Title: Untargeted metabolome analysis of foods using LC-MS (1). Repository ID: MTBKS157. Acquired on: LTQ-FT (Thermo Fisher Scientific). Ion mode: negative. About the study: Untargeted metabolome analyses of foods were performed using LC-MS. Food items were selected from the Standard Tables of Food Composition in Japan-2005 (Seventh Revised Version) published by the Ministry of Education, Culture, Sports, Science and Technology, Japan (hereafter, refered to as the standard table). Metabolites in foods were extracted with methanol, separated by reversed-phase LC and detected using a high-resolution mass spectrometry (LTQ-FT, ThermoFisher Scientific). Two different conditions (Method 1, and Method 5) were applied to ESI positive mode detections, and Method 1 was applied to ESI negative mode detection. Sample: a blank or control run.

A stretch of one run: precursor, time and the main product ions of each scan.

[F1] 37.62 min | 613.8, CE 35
567.6 -- 100,
596.0 -- 57,
590.7 -- 44

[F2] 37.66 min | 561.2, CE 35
514.9 -- 100,
546.9 -- 91,
492.9 -- 60,
542.6 -- 45,
560.9 -- 32,
305.3 -- 31,
543.9 -- 30,
406.1 -- 28,
543.2 -- 28,
469.0 -- 25

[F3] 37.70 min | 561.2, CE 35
542.8 -- 100,
543.8 -- 53,
504.8 -- 50,
515.1 -- 45,
496.9 -- 31,
516.9 -- 30,
544.6 -- 28,
515.9 -- 23,
537.8 -- 21,
530.9 -- 15

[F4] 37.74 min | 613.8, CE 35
567.7 -- 100,
595.6 -- 83,
545.8 -- 35,
576.8 -- 34,
564.3 -- 33,
362.6 -- 32,
415.7 -- 31,
569.8 -- 28,
584.0 -- 25,
511.1 -- 25

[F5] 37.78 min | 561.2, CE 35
542.7 -- 100,
514.8 -- 40,
499.1 -- 23,
553.0 -- 23,
414.0 -- 23,
532.8 -- 20,
537.7 -- 17,
473.1 -- 17,
550.5 -- 16,
538.6 -- 16

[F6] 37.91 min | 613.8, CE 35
605.2 -- 100,
604.2 -- 82,
567.1 -- 43,
596.1 -- 36,
557.3 -- 30,
591.6 -- 27,
527.6 -- 23,
594.8 -- 22,
569.3 -- 20,
568.0 -- 18

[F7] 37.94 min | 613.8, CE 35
577.3 -- 100,
567.6 -- 83,
525.0 -- 74,
564.1 -- 59,
571.9 -- 36,
595.4 -- 34,
596.6 -- 30,
524.2 -- 24,
451.9 -- 24,
541.6 -- 21

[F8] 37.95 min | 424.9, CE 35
379.3 -- 100,
416.5 -- 64,
361.4 -- 57,
331.3 -- 53,
337.0 -- 42,
380.6 -- 37,
406.5 -- 34,
407.3 -- 33,
409.0 -- 33,
351.2 -- 32

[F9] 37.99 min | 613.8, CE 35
595.5 -- 100,
570.6 -- 38,
544.9 -- 25,
483.3 -- 21,
551.9 -- 20,
578.0 -- 18,
531.0 -- 17,
522.1 -- 16,
568.0 -- 13,
565.8 -- 13

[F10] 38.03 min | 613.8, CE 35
604.7 -- 100,
567.0 -- 86,
593.3 -- 55,
568.1 -- 49,
558.9 -- 43,
424.4 -- 42,
523.5 -- 40,
517.4 -- 32,
499.1 -- 28,
591.3 -- 26

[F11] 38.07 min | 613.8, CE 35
596.1 -- 100,
595.4 -- 73,
567.9 -- 54,
527.0 -- 42,
525.0 -- 30,
584.8 -- 26,
554.8 -- 24,
577.8 -- 22,
569.3 -- 20,
567.0 -- 18

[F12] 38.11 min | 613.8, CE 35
572.8 -- 100,
596.2 -- 89,
575.5 -- 66,
585.4 -- 48,
567.0 -- 38,
581.5 -- 34,
486.1 -- 32,
551.2 -- 29,
595.6 -- 22,
567.8 -- 20

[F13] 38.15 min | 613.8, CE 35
595.0 -- 100,
454.0 -- 52,
572.1 -- 50,
548.9 -- 41,
567.9 -- 39,
577.4 -- 34,
590.4 -- 33,
510.1 -- 25,
523.6 -- 21,
569.9 -- 18

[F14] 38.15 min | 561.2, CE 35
514.9 -- 100,
543.3 -- 83,
537.9 -- 44,
518.8 -- 38,
524.6 -- 37,
388.8 -- 31,
545.0 -- 22,
517.8 -- 21,
528.3 -- 20,
505.0 -- 20

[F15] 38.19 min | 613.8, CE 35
595.1 -- 100,
568.0 -- 53,
604.4 -- 49,
586.1 -- 33,
531.0 -- 26,
568.9 -- 26,
596.0 -- 25,
562.8 -- 21,
567.4 -- 20,
590.0 -- 19

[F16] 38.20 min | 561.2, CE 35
551.5 -- 100,
514.9 -- 82,
543.0 -- 60,
515.9 -- 16,
538.6 -- 14,
470.9 -- 12,
523.2 -- 11,
561.0 -- 10,
523.8 -- 10,
502.9 -- 7

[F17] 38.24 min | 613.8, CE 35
521.8 -- 100,
595.0 -- 88,
567.0 -- 79,
439.8 -- 69,
596.4 -- 61,
570.1 -- 58,
613.9 -- 58,
590.3 -- 56,
437.9 -- 54,
581.0 -- 54

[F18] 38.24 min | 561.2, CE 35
515.3 -- 100,
543.7 -- 75,
552.7 -- 60,
542.8 -- 42,
519.2 -- 42,
476.5 -- 41,
437.2 -- 41,
517.0 -- 27,
482.8 -- 12,
524.9 -- 12

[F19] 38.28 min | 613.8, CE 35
590.1 -- 100,
567.8 -- 40,
585.9 -- 34,
595.0 -- 30,
506.4 -- 25,
591.4 -- 23,
585.0 -- 21,
595.7 -- 19,
551.8 -- 12,
301.5 -- 11

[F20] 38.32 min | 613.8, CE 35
544.8 -- 100,
550.2 -- 73,
575.2 -- 66,
597.7 -- 24,
322.4 -- 23,
596.0 -- 20

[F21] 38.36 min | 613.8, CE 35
567.4 -- 100,
546.2 -- 57,
587.4 -- 39,
564.5 -- 36,
450.9 -- 26,
570.3 -- 20,
568.1 -- 20,
522.0 -- 18,
596.0 -- 16,
557.6 -- 13

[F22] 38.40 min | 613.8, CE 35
603.7 -- 100,
518.2 -- 45,
595.7 -- 41,
596.7 -- 41,
605.5 -- 35,
560.4 -- 26,
590.3 -- 24,
399.0 -- 24,
570.4 -- 22,
613.8 -- 19

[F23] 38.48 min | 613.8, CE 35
590.4 -- 100,
566.9 -- 97,
586.8 -- 86,
595.3 -- 60,
597.0 -- 44,
569.1 -- 44,
445.4 -- 41,
465.0 -- 41,
570.3 -- 39,
567.7 -- 37

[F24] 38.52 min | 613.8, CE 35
595.8 -- 100,
473.9 -- 54,
548.6 -- 37,
587.0 -- 36,
551.0 -- 29,
582.0 -- 27,
567.1 -- 26,
517.0 -- 21,
614.0 -- 18,
569.6 -- 17

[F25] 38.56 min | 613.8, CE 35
595.8 -- 100,
566.9 -- 78,
569.5 -- 46,
557.7 -- 45,
567.7 -- 36,
594.7 -- 32,
582.6 -- 24,
469.5 -- 21,
485.5 -- 14,
522.0 -- 13

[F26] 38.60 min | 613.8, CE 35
567.3 -- 100,
553.3 -- 81,
524.2 -- 67,
569.0 -- 61,
568.1 -- 54,
590.7 -- 49,
596.0 -- 38,
578.1 -- 19,
571.0 -- 17,
541.6 -- 15

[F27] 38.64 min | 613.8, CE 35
604.8 -- 100,
566.9 -- 49,
546.0 -- 43,
572.1 -- 36,
549.4 -- 35,
595.9 -- 34,
551.1 -- 32,
546.8 -- 32,
584.7 -- 27,
272.2 -- 26

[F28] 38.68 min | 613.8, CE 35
595.9 -- 100,
591.0 -- 88,
517.2 -- 79,
551.5 -- 64,
569.2 -- 57,
613.7 -- 28,
545.1 -- 23,
593.0 -- 21,
538.8 -- 21,
569.9 -- 21

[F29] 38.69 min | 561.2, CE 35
515.1 -- 100,
543.1 -- 76,
525.6 -- 37,
473.4 -- 34,
539.4 -- 24,
468.4 -- 21,
429.6 -- 21,
515.9 -- 15,
516.9 -- 14,
265.2 -- 12

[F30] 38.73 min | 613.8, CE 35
548.9 -- 100,
567.7 -- 94,
570.1 -- 65,
567.0 -- 59,
595.7 -- 53,
545.2 -- 48,
532.2 -- 47,
595.0 -- 46,
516.9 -- 41,
475.0 -- 41

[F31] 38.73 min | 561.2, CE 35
542.9 -- 100,
537.7 -- 88,
534.4 -- 44,
514.8 -- 44,
517.0 -- 43,
538.3 -- 31,
539.5 -- 25,
445.1 -- 21,
465.2 -- 20,
551.7 -- 14

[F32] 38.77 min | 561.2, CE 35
543.2 -- 100,
508.7 -- 58,
477.0 -- 38,
538.5 -- 38,
515.3 -- 29,
552.0 -- 28,
498.9 -- 25,
521.0 -- 21,
517.4 -- 20,
505.7 -- 16

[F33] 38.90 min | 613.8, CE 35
581.9 -- 100,
569.8 -- 92,
567.1 -- 91,
523.7 -- 66,
604.8 -- 59,
549.4 -- 58,
545.6 -- 51,
590.0 -- 45,
546.3 -- 36,
595.0 -- 33

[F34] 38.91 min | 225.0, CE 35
209.0 -- 100,
207.1 -- 51,
179.0 -- 8,
181.0 -- 7,
210.1 -- 4

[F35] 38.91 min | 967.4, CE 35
948.7 -- 100,
807.0 -- 47,
747.5 -- 19,
894.0 -- 10,
910.7 -- 8,
949.3 -- 7,
793.7 -- 4

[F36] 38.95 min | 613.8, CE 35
596.3 -- 100,
595.1 -- 88,
567.0 -- 79,
555.7 -- 76,
557.9 -- 61,
560.5 -- 56,
605.7 -- 33,
510.8 -- 32,
565.6 -- 29,
518.0 -- 24

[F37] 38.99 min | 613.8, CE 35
595.2 -- 100,
484.3 -- 25,
521.7 -- 16,
439.3 -- 13,
567.5 -- 12,
394.1 -- 9

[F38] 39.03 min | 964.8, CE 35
918.7 -- 100,
945.7 -- 84,
957.1 -- 37,
913.6 -- 29,
837.7 -- 23

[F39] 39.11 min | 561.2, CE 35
488.5 -- 100,
419.0 -- 21,
543.7 -- 21,
514.9 -- 18,
560.9 -- 18

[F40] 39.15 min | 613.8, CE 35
586.1 -- 100,
596.6 -- 41,
605.5 -- 35,
510.5 -- 32,
566.8 -- 28,
590.7 -- 27,
525.9 -- 25,
519.2 -- 24,
550.1 -- 18,
546.1 -- 18

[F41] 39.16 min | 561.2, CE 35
515.6 -- 100,
514.9 -- 76,
543.3 -- 48,
499.2 -- 40,
492.8 -- 30,
415.4 -- 26,
524.7 -- 25,
471.2 -- 23,
516.9 -- 22,
544.0 -- 20

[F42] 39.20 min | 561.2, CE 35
543.2 -- 100,
539.7 -- 56,
457.2 -- 55,
541.3 -- 51,
528.9 -- 47,
478.0 -- 42,
515.0 -- 41,
537.8 -- 33,
509.5 -- 32,
415.2 -- 28

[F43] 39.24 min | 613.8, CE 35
568.2 -- 100,
595.1 -- 72,
567.3 -- 63,
589.6 -- 62,
604.9 -- 52,
557.0 -- 49,
541.8 -- 45,
582.4 -- 44,
584.4 -- 37,
613.5 -- 35

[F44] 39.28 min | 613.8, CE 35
595.5 -- 100,
539.4 -- 32,
604.8 -- 24,
613.8 -- 20,
570.0 -- 19,
466.3 -- 17,
567.1 -- 15,
593.0 -- 13,
569.4 -- 12,
567.9 -- 10

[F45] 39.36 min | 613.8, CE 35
599.8 -- 100,
595.4 -- 73,
591.1 -- 65,
567.0 -- 60,
569.4 -- 59,
459.4 -- 57,
567.9 -- 54,
509.1 -- 52,
357.9 -- 49,
613.9 -- 40

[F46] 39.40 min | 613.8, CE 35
567.2 -- 100,
568.0 -- 69,
512.8 -- 65,
562.7 -- 64,
557.0 -- 56,
596.1 -- 40,
538.8 -- 34,
591.8 -- 33,
578.9 -- 32,
440.6 -- 29

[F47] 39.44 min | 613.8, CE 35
567.9 -- 100,
605.4 -- 91,
604.2 -- 47,
613.9 -- 44,
541.4 -- 42,
595.8 -- 30,
550.1 -- 27,
544.6 -- 26,
529.2 -- 22,
525.8 -- 20

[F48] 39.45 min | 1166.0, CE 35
1006.1 -- 100,
1103.9 -- 25,
1084.2 -- 16,
1147.3 -- 13,
905.9 -- 13,
1122.6 -- 5

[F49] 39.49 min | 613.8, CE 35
567.6 -- 100,
595.9 -- 92,
577.0 -- 90,
604.2 -- 63,
569.9 -- 49,
594.8 -- 49,
599.0 -- 46,
573.4 -- 44,
519.3 -- 43,
545.2 -- 36

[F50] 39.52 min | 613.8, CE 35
596.3 -- 100,
581.7 -- 73,
517.5 -- 73,
546.1 -- 66,
522.0 -- 61,
595.4 -- 46,
566.7 -- 44,
570.0 -- 39,
506.1 -- 33,
584.6 -- 28

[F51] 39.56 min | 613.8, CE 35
595.4 -- 100,
571.0 -- 94,
590.5 -- 90,
568.8 -- 85,
567.8 -- 80,
604.4 -- 64,
578.1 -- 62,
584.9 -- 49,
597.0 -- 48,
440.2 -- 48

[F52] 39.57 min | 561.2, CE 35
514.9 -- 100,
544.1 -- 83,
542.8 -- 70,
397.1 -- 48,
465.1 -- 48,
521.1 -- 33,
461.0 -- 31,
472.8 -- 29,
492.8 -- 27,
506.5 -- 21

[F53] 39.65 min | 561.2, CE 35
542.7 -- 100,
543.6 -- 95,
515.0 -- 67,
493.1 -- 31,
487.7 -- 21,
515.7 -- 17,
551.9 -- 15,
524.7 -- 15,
522.9 -- 14,
516.8 -- 14

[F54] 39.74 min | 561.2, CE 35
542.9 -- 100,
514.9 -- 86,
515.8 -- 83,
561.4 -- 81,
541.3 -- 76,
538.3 -- 64,
525.2 -- 49,
510.7 -- 47,
506.4 -- 46,
509.6 -- 39

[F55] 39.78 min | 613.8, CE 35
595.7 -- 100,
505.0 -- 83,
584.0 -- 65,
568.3 -- 54,
422.1 -- 51,
512.7 -- 46,
494.4 -- 34,
550.0 -- 34,
556.8 -- 25,
545.0 -- 21

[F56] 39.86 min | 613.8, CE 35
567.3 -- 100,
570.0 -- 47,
443.2 -- 37,
595.1 -- 37,
451.0 -- 20,
293.2 -- 17,
513.9 -- 12,
480.6 -- 12,
420.9 -- 11,
518.1 -- 9

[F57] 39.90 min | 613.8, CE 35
549.3 -- 100,
567.7 -- 96,
592.2 -- 76,
569.5 -- 71,
604.8 -- 60,
564.8 -- 56,
571.4 -- 53,
595.8 -- 48,
614.0 -- 34,
555.3 -- 32

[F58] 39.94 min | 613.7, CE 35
568.0 -- 100,
590.5 -- 99,
596.1 -- 84,
459.6 -- 54,
595.1 -- 51,
524.0 -- 37,
449.7 -- 25,
567.0 -- 24,
498.8 -- 16,
605.9 -- 14

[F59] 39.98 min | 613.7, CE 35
590.6 -- 100,
556.3 -- 45,
613.8 -- 35,
341.9 -- 25,
576.9 -- 22,
458.1 -- 21,
596.8 -- 17,
529.2 -- 17,
569.7 -- 13,
595.0 -- 10

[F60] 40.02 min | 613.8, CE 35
567.6 -- 100,
590.5 -- 69,
595.1 -- 63,
524.8 -- 45,
572.9 -- 41,
526.7 -- 37,
569.3 -- 34,
566.9 -- 33,
596.1 -- 32,
510.2 -- 31

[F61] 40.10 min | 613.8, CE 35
604.5 -- 100,
596.4 -- 33,
595.6 -- 30,
545.0 -- 26,
577.3 -- 23,
583.9 -- 21,
568.1 -- 19,
581.5 -- 13,
606.0 -- 12,
569.6 -- 9

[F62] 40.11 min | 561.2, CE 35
524.9 -- 100,
544.0 -- 62,
551.7 -- 45,
543.0 -- 43,
528.8 -- 39,
517.2 -- 33,
486.0 -- 23,
518.7 -- 15,
479.9 -- 13,
421.2 -- 11

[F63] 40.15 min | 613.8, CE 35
567.9 -- 100,
590.9 -- 88,
581.5 -- 55,
583.6 -- 46,
585.3 -- 39,
569.6 -- 38,
513.9 -- 35,
582.1 -- 30,
538.9 -- 26,
595.1 -- 25

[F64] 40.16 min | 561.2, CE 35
543.2 -- 100,
551.6 -- 73,
515.1 -- 59,
544.0 -- 45,
552.5 -- 41,
465.0 -- 37,
524.8 -- 32,
529.4 -- 19,
516.9 -- 17,
178.0 -- 16

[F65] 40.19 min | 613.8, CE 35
604.9 -- 100,
595.9 -- 82,
380.3 -- 80,
591.5 -- 72,
594.9 -- 66,
600.4 -- 57,
539.5 -- 41,
605.6 -- 39,
578.1 -- 36,
566.8 -- 26

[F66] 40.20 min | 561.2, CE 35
514.8 -- 100,
543.3 -- 53,
516.5 -- 32,
552.1 -- 31,
471.9 -- 29,
535.1 -- 29,
520.9 -- 25,
525.4 -- 25,
493.3 -- 24,
459.1 -- 23

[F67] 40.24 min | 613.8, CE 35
569.8 -- 100,
552.2 -- 31,
358.2 -- 30,
510.7 -- 28,
595.1 -- 27,
582.0 -- 25,
467.5 -- 24,
480.8 -- 24,
497.0 -- 22,
568.8 -- 15

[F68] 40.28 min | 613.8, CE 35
595.6 -- 100,
575.9 -- 88,
592.9 -- 61,
603.4 -- 57,
568.0 -- 46,
604.1 -- 39,
487.2 -- 32,
571.0 -- 31,
578.4 -- 30,
544.8 -- 30

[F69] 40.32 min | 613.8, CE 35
567.9 -- 100,
596.1 -- 97,
583.9 -- 93,
591.1 -- 88,
567.1 -- 70,
573.1 -- 58,
584.9 -- 50,
594.9 -- 45,
550.5 -- 38,
564.2 -- 36

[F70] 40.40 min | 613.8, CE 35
530.2 -- 100,
595.9 -- 93,
568.0 -- 72,
532.5 -- 55,
520.4 -- 52,
531.9 -- 47,
604.8 -- 46,
570.8 -- 45,
558.2 -- 43,
613.9 -- 39

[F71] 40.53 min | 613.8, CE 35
595.0 -- 100,
565.9 -- 85,
590.5 -- 73,
570.7 -- 43,
581.4 -- 38,
595.9 -- 32,
422.8 -- 27,
264.1 -- 22,
517.3 -- 20,
525.3 -- 20

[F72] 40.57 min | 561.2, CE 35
543.1 -- 100,
492.9 -- 63,
515.2 -- 53,
553.0 -- 39,
544.3 -- 36,
500.2 -- 24,
550.8 -- 23,
502.5 -- 21,
513.8 -- 17,
471.1 -- 16

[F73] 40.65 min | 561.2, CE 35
514.8 -- 100,
544.0 -- 35,
515.7 -- 26,
561.1 -- 23,
538.2 -- 21,
413.1 -- 19,
425.3 -- 18,
493.6 -- 14,
552.7 -- 14,
530.6 -- 8

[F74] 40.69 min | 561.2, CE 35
514.9 -- 100,
538.0 -- 51,
546.5 -- 33,
542.5 -- 20,
520.1 -- 20,
475.0 -- 19,
543.2 -- 18,
518.2 -- 17,
517.0 -- 16,
507.1 -- 15

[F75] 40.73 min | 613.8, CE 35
528.5 -- 100,
595.7 -- 90,
571.8 -- 67,
567.9 -- 62,
587.0 -- 57,
495.1 -- 51,
498.4 -- 48,
397.3 -- 43,
613.7 -- 40,
567.1 -- 39

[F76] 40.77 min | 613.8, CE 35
605.6 -- 100,
567.6 -- 78,
595.3 -- 66,
596.1 -- 53,
590.4 -- 39,
433.9 -- 25,
613.8 -- 22,
578.0 -- 18,
569.4 -- 14,
542.7 -- 13

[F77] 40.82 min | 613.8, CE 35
567.2 -- 100,
583.1 -- 80,
591.1 -- 74,
581.9 -- 55,
545.5 -- 51,
541.8 -- 41,
613.6 -- 41,
576.0 -- 40,
568.0 -- 26,
343.2 -- 19

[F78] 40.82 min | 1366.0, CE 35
1308.2 -- 100

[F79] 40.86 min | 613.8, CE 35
581.8 -- 100,
567.0 -- 85,
595.4 -- 61,
596.1 -- 56,
482.0 -- 53,
554.7 -- 51,
567.9 -- 44,
544.9 -- 38,
513.1 -- 38,
541.4 -- 32

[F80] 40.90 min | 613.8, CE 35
595.7 -- 100,
604.2 -- 81,
590.5 -- 55,
391.3 -- 50,
574.8 -- 48,
538.8 -- 46,
568.4 -- 42,
583.9 -- 40,
572.5 -- 39,
453.2 -- 30

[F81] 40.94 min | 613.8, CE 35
506.6 -- 100,
567.1 -- 84,
557.3 -- 84,
590.9 -- 76,
549.6 -- 72,
582.1 -- 49,
519.1 -- 42,
595.2 -- 42,
517.9 -- 38,
535.8 -- 37

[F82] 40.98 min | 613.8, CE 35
594.5 -- 100,
595.7 -- 57,
605.2 -- 48,
567.8 -- 34,
454.1 -- 23,
570.9 -- 21,
252.2 -- 20,
568.6 -- 20,
590.4 -- 19,
549.1 -- 18

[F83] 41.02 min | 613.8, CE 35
595.6 -- 100,
567.0 -- 78,
567.9 -- 62,
581.9 -- 43,
399.1 -- 43,
604.4 -- 34,
558.4 -- 24,
614.0 -- 20,
519.0 -- 20,
517.1 -- 20

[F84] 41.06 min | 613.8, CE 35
590.5 -- 100,
584.3 -- 79,
595.0 -- 70,
567.1 -- 56,
595.7 -- 51,
594.1 -- 45,
471.1 -- 42,
546.1 -- 41,
405.3 -- 39,
606.5 -- 37

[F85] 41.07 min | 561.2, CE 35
552.8 -- 100,
537.5 -- 91,
514.8 -- 88,
517.1 -- 85,
542.9 -- 79,
516.3 -- 55,
214.2 -- 51,
546.8 -- 44,
494.1 -- 37,
492.6 -- 34

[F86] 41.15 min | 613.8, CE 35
567.9 -- 100,
595.6 -- 72,
570.1 -- 31,
539.3 -- 25,
485.8 -- 22,
571.9 -- 21,
517.7 -- 19,
545.4 -- 18,
583.1 -- 17,
590.7 -- 15

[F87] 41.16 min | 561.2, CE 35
542.9 -- 100,
515.1 -- 36,
530.6 -- 29,
513.2 -- 25,
516.6 -- 25,
538.0 -- 18,
371.1 -- 17,
488.8 -- 16,
515.8 -- 12,
552.3 -- 12

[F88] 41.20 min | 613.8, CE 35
595.8 -- 100,
603.2 -- 48,
599.0 -- 40,
329.2 -- 36,
567.6 -- 35,
567.0 -- 33,
479.2 -- 28,
594.8 -- 19,
578.1 -- 16,
569.3 -- 13

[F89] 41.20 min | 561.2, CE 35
542.9 -- 100,
530.0 -- 67,
541.5 -- 30,
382.8 -- 24,
532.5 -- 24,
498.0 -- 24,
543.8 -- 24,
283.3 -- 21,
301.1 -- 20,
514.8 -- 19

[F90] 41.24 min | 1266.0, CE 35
1106.0 -- 100,
1181.0 -- 22,
1247.4 -- 12,
744.0 -- 7

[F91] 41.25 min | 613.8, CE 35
568.0 -- 100,
595.7 -- 70,
518.1 -- 45,
591.8 -- 36,
594.7 -- 32,
605.5 -- 29,
405.0 -- 28,
569.6 -- 25,
567.0 -- 24,
517.2 -- 24

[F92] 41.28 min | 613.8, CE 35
567.1 -- 100,
567.9 -- 95,
595.8 -- 79,
595.1 -- 56,
330.4 -- 27,
604.6 -- 27,
571.3 -- 24,
461.0 -- 23,
570.0 -- 20,
473.9 -- 18

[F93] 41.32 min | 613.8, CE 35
595.1 -- 100,
577.9 -- 90,
539.8 -- 80,
567.2 -- 54,
567.8 -- 44,
462.4 -- 39,
571.6 -- 37,
370.8 -- 37,
521.1 -- 35,
595.8 -- 33

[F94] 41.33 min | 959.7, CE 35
758.7 -- 100,
941.1 -- 65,
656.9 -- 61,
809.7 -- 51,
936.2 -- 41,
951.8 -- 22

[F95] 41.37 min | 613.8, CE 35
604.8 -- 100,
567.4 -- 88,
595.3 -- 53,
598.4 -- 29,
552.9 -- 29,
584.0 -- 29,
590.5 -- 26,
555.1 -- 25,
539.2 -- 24,
614.0 -- 24

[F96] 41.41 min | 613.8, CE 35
568.0 -- 100,
584.8 -- 67,
595.6 -- 60,
613.6 -- 58,
604.2 -- 44,
590.5 -- 35,
592.5 -- 31,
485.1 -- 28,
475.1 -- 19,
553.3 -- 13

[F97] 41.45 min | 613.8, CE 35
596.0 -- 100,
262.9 -- 29,
447.0 -- 25,
441.4 -- 23,
583.8 -- 23,
568.1 -- 19,
567.5 -- 17,
331.2 -- 16,
371.0 -- 15,
466.1 -- 15

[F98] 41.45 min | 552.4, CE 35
533.9 -- 100,
507.1 -- 45,
516.9 -- 25,
406.1 -- 19,
511.0 -- 15,
534.9 -- 12,
505.9 -- 12,
543.5 -- 10,
520.9 -- 9,
552.7 -- 8

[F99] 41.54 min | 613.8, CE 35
567.7 -- 100,
539.2 -- 31,
343.1 -- 28,
576.0 -- 19,
534.3 -- 19,
596.1 -- 18,
594.8 -- 18,
613.9 -- 16,
582.5 -- 15,
503.1 -- 12

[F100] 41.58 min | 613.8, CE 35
568.0 -- 100,
581.8 -- 74,
583.4 -- 43,
594.9 -- 39,
494.0 -- 21,
541.0 -- 21,
581.1 -- 20,
549.8 -- 19,
613.7 -- 14,
544.3 -- 14

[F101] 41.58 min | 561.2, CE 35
542.6 -- 100,
515.0 -- 69,
544.3 -- 53,
469.0 -- 44,
476.9 -- 29,
302.9 -- 24,
529.0 -- 24,
476.1 -- 23,
516.1 -- 23,
493.7 -- 22

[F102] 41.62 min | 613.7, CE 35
591.5 -- 100,
590.9 -- 87,
587.9 -- 70,
563.3 -- 68,
411.4 -- 65,
567.1 -- 63,
465.1 -- 61,
598.5 -- 56,
606.2 -- 44,
613.8 -- 40

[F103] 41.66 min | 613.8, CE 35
566.9 -- 100,
569.9 -- 56,
586.6 -- 50,
595.1 -- 40,
516.8 -- 32,
604.6 -- 29,
556.8 -- 20,
412.6 -- 17,
553.2 -- 14,
524.0 -- 11

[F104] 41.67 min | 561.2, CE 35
542.7 -- 100,
411.5 -- 77,
514.7 -- 68,
530.7 -- 50,
505.2 -- 38,
520.7 -- 33,
517.0 -- 32,
479.0 -- 31,
497.1 -- 28,
512.8 -- 27

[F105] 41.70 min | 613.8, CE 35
595.0 -- 100,
567.2 -- 69,
568.0 -- 63,
581.6 -- 49,
427.7 -- 49,
569.1 -- 46,
539.1 -- 43,
392.2 -- 41,
604.0 -- 38,
558.1 -- 32

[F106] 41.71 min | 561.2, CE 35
542.9 -- 100,
464.9 -- 46,
493.8 -- 41,
469.2 -- 23,
515.9 -- 22,
515.0 -- 19,
479.0 -- 17,
371.4 -- 17,
552.0 -- 17,
517.0 -- 16

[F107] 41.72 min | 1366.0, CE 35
1366.2 -- 100,
1345.3 -- 78,
1106.2 -- 50,
1258.6 -- 37

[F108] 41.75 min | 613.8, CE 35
594.8 -- 100,
613.5 -- 80,
544.9 -- 70,
567.0 -- 51,
595.5 -- 45,
605.0 -- 38,
567.7 -- 34,
557.9 -- 29,
429.3 -- 28,
596.3 -- 26

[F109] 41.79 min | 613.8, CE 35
567.9 -- 100,
585.2 -- 67,
555.7 -- 58,
591.7 -- 39,
568.6 -- 27,
528.9 -- 25,
523.2 -- 22,
571.8 -- 22,
390.1 -- 20,
521.3 -- 20

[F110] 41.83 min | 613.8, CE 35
595.8 -- 100,
605.3 -- 96,
554.7 -- 81,
298.9 -- 77,
458.3 -- 74,
568.1 -- 70,
197.0 -- 67,
587.5 -- 66,
315.1 -- 58,
569.2 -- 49

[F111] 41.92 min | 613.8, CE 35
595.5 -- 100,
567.8 -- 79,
604.2 -- 42,
596.1 -- 27,
569.7 -- 20,
553.0 -- 20,
507.9 -- 18,
594.4 -- 16,
428.1 -- 15,
527.0 -- 14

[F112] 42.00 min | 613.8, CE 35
590.5 -- 100,
567.9 -- 93,
571.0 -- 86,
595.6 -- 65,
569.9 -- 43,
542.3 -- 42,
567.3 -- 35,
587.1 -- 33,
516.3 -- 27,
604.8 -- 20

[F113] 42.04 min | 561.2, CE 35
515.2 -- 100,
542.9 -- 82,
552.3 -- 49,
530.3 -- 38,
544.1 -- 36,
464.8 -- 35,
551.7 -- 33,
516.2 -- 32,
537.8 -- 28,
472.1 -- 27

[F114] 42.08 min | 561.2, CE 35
552.3 -- 100,
515.0 -- 62,
517.7 -- 56,
494.0 -- 34,
546.0 -- 33,
468.3 -- 23,
469.0 -- 23,
537.8 -- 23,
536.9 -- 23,
542.9 -- 15

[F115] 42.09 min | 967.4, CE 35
860.6 -- 100,
931.1 -- 69,
905.1 -- 59,
949.6 -- 56,
575.6 -- 54,
807.2 -- 46,
957.1 -- 42,
890.9 -- 40,
949.0 -- 29,
874.8 -- 29

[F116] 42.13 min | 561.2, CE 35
514.8 -- 100,
542.9 -- 65,
524.8 -- 34,
499.2 -- 29,
487.2 -- 20,
517.0 -- 20,
524.0 -- 19,
552.3 -- 14,
543.9 -- 13,
539.6 -- 12

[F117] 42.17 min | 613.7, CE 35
567.0 -- 100,
596.0 -- 83,
586.0 -- 81,
594.9 -- 75,
341.1 -- 72,
578.0 -- 50,
529.8 -- 45,
598.1 -- 42,
568.7 -- 41,
313.0 -- 37

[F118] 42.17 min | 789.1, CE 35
753.1 -- 100,
770.5 -- 73,
714.7 -- 29,
749.7 -- 23,
760.6 -- 19,
745.0 -- 18
